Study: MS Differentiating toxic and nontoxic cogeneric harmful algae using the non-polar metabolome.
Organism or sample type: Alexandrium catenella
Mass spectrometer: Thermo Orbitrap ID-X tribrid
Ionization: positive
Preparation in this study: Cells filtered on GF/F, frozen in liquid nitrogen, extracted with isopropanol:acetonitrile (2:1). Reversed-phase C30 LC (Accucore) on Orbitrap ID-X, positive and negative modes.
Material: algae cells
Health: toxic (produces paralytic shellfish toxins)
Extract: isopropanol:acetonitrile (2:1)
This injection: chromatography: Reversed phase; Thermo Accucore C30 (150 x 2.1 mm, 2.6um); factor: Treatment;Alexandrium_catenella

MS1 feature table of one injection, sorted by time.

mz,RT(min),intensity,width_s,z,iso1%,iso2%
357.261,1.76,1.3e6,4,1,17,-
466.410,1.76,8.1e5,3,1,41,-
436.400,1.76,4.9e5,3,-,-,-
308.280,1.77,2.1e6,3,1,17,-
313.235,1.77,6.8e5,3,1,24,-
692.416,1.79,2.5e6,7,1,44,9
664.384,1.79,1.2e6,10,1,36,9
708.411,1.79,1.0e6,7,1,52,13
680.379,1.79,5.9e5,8,-,-,-
414.183,1.80,8.1e5,3,1,21,-
476.358,1.80,6.2e5,3,-,-,-
369.125,1.80,5.4e5,6,1,20,-
456.230,1.80,4.6e5,6,1,22,-
544.363,1.82,4.6e6,3,1,33,8
612.411,1.82,4.5e6,3,1,34,6
524.361,1.83,4.8e5,4,2,58,-
702.500,1.84,7.2e5,3,1,39,-
326.378,1.84,6.8e5,3,1,23,-
564.390,1.84,6.1e5,3,1,34,-
986.662,1.84,6.1e5,4,1,45,-
658.474,1.85,1.2e6,3,1,36,-
679.276,1.85,1.1e6,3,1,46,11
942.636,1.85,9.1e5,3,1,54,22
480.335,1.85,6.4e5,3,2,36,-
502.348,1.85,5.5e5,4,2,53,-
284.331,1.86,3.6e6,3,1,22,2
614.447,1.86,2.2e6,3,1,30,5
448.291,1.86,1.8e6,3,1,21,-
898.610,1.86,1.3e6,3,1,51,13
520.384,1.86,1.1e6,4,1,30,-
343.332,1.86,9.1e5,4,1,21,-
298.274,1.86,5.0e5,5,1,20,-
403.233,1.86,4.9e5,3,1,23,-
570.421,1.87,3.1e6,3,1,26,4
854.584,1.87,1.9e6,3,1,49,13
280.264,1.87,4.6e5,4,1,19,-
526.395,1.88,2.8e6,3,1,31,-
810.557,1.88,2.6e6,3,1,41,11
766.531,1.89,2.8e6,3,1,47,10
508.447,1.89,4.8e5,4,1,43,-
510.400,1.89,4.6e5,3,1,35,-
722.505,1.90,3.3e6,3,1,40,11
482.369,1.90,1.6e6,4,1,26,-
512.356,1.90,1.0e6,3,1,35,-
466.374,1.90,4.6e5,5,-,-,-
641.188,1.91,3.6e6,3,1,46,14
678.479,1.91,3.5e6,3,1,45,7
712.442,1.91,2.0e6,4,1,46,8
626.426,1.91,9.9e5,3,1,35,-
701.246,1.91,6.3e5,3,1,48,-
418.353,1.91,6.0e5,6,1,24,-
634.452,1.91,3.8e6,4,1,34,5
512.416,1.91,8.3e5,7,-,-,-
556.442,1.91,6.8e5,7,-,-,-
422.348,1.91,4.6e5,6,1,31,-
590.426,1.92,3.2e6,4,1,36,6
438.343,1.92,8.8e5,5,1,30,-
712.463,1.92,5.3e5,4,-,-,-
607.183,1.93,4.2e6,4,1,38,11
546.400,1.93,3.1e6,4,1,31,8
1250.381,1.93,7.5e5,3,1,45,22
642.220,1.93,6.5e5,3,1,41,15
498.400,1.93,4.9e5,3,1,28,-
804.568,1.93,4.8e5,3,1,34,-
402.358,1.94,2.2e6,3,1,25,-
391.263,1.94,2.0e6,3,1,30,-
685.251,1.94,1.7e6,4,1,46,15
625.193,1.94,1.1e6,4,1,56,16
647.175,1.94,1.1e6,4,1,37,12
360.362,1.94,9.3e5,3,1,30,-
760.542,1.94,7.3e5,3,1,48,-
468.389,1.94,6.7e5,6,1,24,-
1249.379,1.94,5.9e5,3,-,-,-
424.363,1.94,5.3e5,6,1,28,-
666.220,1.94,5.2e5,4,1,42,-
502.374,1.95,2.2e6,3,1,29,-
556.384,1.95,2.2e6,4,1,30,5
270.316,1.95,5.8e5,3,-,-,-
716.516,1.96,1.7e6,3,1,43,8
458.348,1.96,1.2e6,3,1,28,-
394.316,1.96,9.0e5,3,1,21,-
372.347,1.96,8.7e5,4,1,28,-
486.379,1.96,5.3e5,3,1,30,-
414.321,1.97,2.6e6,3,1,20,-
456.368,1.97,1.1e6,3,1,32,-
595.374,1.97,9.5e5,3,1,37,-
470.384,1.97,6.4e5,3,-,-,-
442.353,1.97,6.1e5,3,1,27,-
373.253,1.97,5.1e5,3,1,22,25
672.489,1.98,3.2e6,3,1,35,8
325.358,1.98,7.4e5,3,1,31,-
337.237,1.98,4.8e5,3,1,23,-
628.463,1.99,4.7e6,3,1,33,-
746.563,1.99,8.4e5,6,1,35,11
638.426,1.99,6.0e5,3,1,41,-
790.589,1.99,5.8e5,6,1,44,-
590.390,2.00,1.6e6,4,1,32,-
840.477,2.00,5.0e5,3,1,55,-
979.740,2.02,3.7e6,3,1,56,19
1001.722,2.02,1.8e6,3,1,65,25
652.442,2.02,1.2e6,3,1,34,-
658.510,2.03,1.4e6,6,1,35,10
702.536,2.03,1.3e6,6,-,-,-
712.463,2.03,8.5e5,3,1,50,-
820.599,2.03,5.3e5,4,1,43,-
181.122,2.03,5.1e5,3,-,-,-
648.891,2.03,4.7e6,3,1,11,-
1278.745,2.03,4.5e6,3,1,74,31
963.567,2.03,4.2e6,3,2,124,-
535.321,2.03,2.5e6,3,1,46,14
570.358,2.03,1.4e6,3,1,31,-
630.379,2.03,1.3e6,4,1,54,-
776.573,2.03,9.2e5,3,-,-,-
173.448,2.03,7.1e5,6,-,-,-
670.453,2.03,6.4e5,8,1,26,-
1306.776,2.03,6.4e5,4,1,85,-
571.342,2.03,6.2e5,3,1,41,-
480.157,2.03,5.2e5,3,-,-,-
1279.247,2.03,4.8e5,3,1,51,-
977.583,2.03,4.7e5,3,2,135,-
574.395,2.04,2.5e6,5,1,37,-
463.131,2.04,1.8e6,3,1,24,17
732.547,2.04,1.0e6,3,1,39,-
602.427,2.04,7.8e5,6,1,35,-
371.101,2.04,6.3e5,3,-,-,-
445.120,2.04,6.1e5,3,-,-,-
966.045,2.04,5.9e5,3,2,84,-
654.458,2.04,5.4e5,3,-,-,-
1283.701,2.04,4.9e5,2,1,55,39
507.408,2.04,4.7e5,3,-,-,-
360.362,2.05,4.4e6,3,1,23,-
570.458,2.05,2.5e6,5,1,31,4
614.484,2.05,1.9e6,6,1,36,7
974.656,2.05,1.4e6,2,1,47,18
604.406,2.05,1.2e6,4,1,29,-
656.437,2.05,9.4e5,3,-,-,-
508.188,2.05,6.2e5,3,-,-,-
501.340,2.05,4.9e5,3,-,-,-
353.389,2.06,3.8e6,3,1,23,-
482.405,2.06,2.9e6,5,1,25,-
526.431,2.06,2.7e6,6,1,30,-
438.379,2.06,2.1e6,6,1,28,-
688.521,2.06,1.8e6,3,1,28,-
988.672,2.06,8.8e5,3,1,47,-
524.416,2.06,6.3e5,3,1,26,-
428.373,2.06,6.2e5,6,-,-,-
485.290,2.07,4.6e6,3,1,25,-
507.272,2.07,2.3e6,3,1,24,-
644.494,2.07,1.8e6,3,1,41,-
615.404,2.07,1.7e6,3,-,-,-
588.411,2.07,1.1e6,4,1,33,-
529.327,2.07,9.9e5,3,-,-,-
457.314,2.07,6.7e5,4,-,-,-
522.436,2.07,6.1e5,3,-,-,-
573.390,2.07,5.9e5,3,-,-,-
600.468,2.08,2.4e6,3,1,35,-
480.389,2.08,1.2e6,3,1,30,-
572.395,2.08,1.1e6,3,1,33,-
719.471,2.08,5.2e5,4,-,-,-
319.334,2.08,5.0e5,8,2,64,-
556.442,2.09,2.8e6,3,1,30,-
391.263,2.09,2.2e6,3,1,28,-
385.342,2.09,6.4e5,3,-,-,-
466.410,2.09,4.9e5,5,1,25,-
436.363,2.10,1.0e6,3,1,37,-
520.355,2.10,1.0e6,3,1,35,-
671.272,2.10,8.4e5,3,1,41,-
562.402,2.10,7.2e5,3,1,32,-
377.326,2.10,6.5e5,6,-,-,-
478.410,2.10,6.0e5,3,-,-,-
408.332,2.11,4.5e6,3,1,26,-
285.290,2.11,4.0e6,3,1,17,-
512.416,2.11,3.0e6,3,1,28,-
641.188,2.11,2.1e6,3,1,44,12
701.246,2.11,1.9e6,4,1,56,15
746.520,2.11,9.9e5,3,1,52,-
413.287,2.11,8.5e5,3,-,-,-
616.406,2.11,8.1e5,5,1,28,-
960.553,2.11,7.1e5,7,1,58,19
820.557,2.11,6.1e5,3,-,-,-
532.384,2.11,5.0e5,3,-,-,-
663.170,2.11,4.9e5,3,1,45,-
333.300,2.11,4.7e5,5,1,23,-
468.389,2.12,3.6e6,3,1,24,-
626.426,2.12,2.3e6,3,1,40,7
394.353,2.12,1.1e6,6,-,-,-
1063.633,2.12,7.9e5,3,1,58,17
821.445,2.12,5.4e5,5,-,-,-
422.384,2.12,5.1e5,6,-,-,-
424.363,2.13,2.5e6,3,1,27,-
496.421,2.13,8.1e5,4,1,25,-
452.395,2.13,7.4e5,4,1,27,-
429.319,2.13,5.1e5,3,-,-,-
618.380,2.14,1.5e6,3,1,35,-
364.306,2.14,1.1e6,3,-,-,-
408.368,2.14,8.2e5,3,-,-,-
392.337,2.14,4.6e5,3,-,-,-
596.416,2.14,2.2e6,3,1,28,6
380.337,2.14,1.5e6,3,1,24,-
548.301,2.14,1.2e6,3,1,33,-
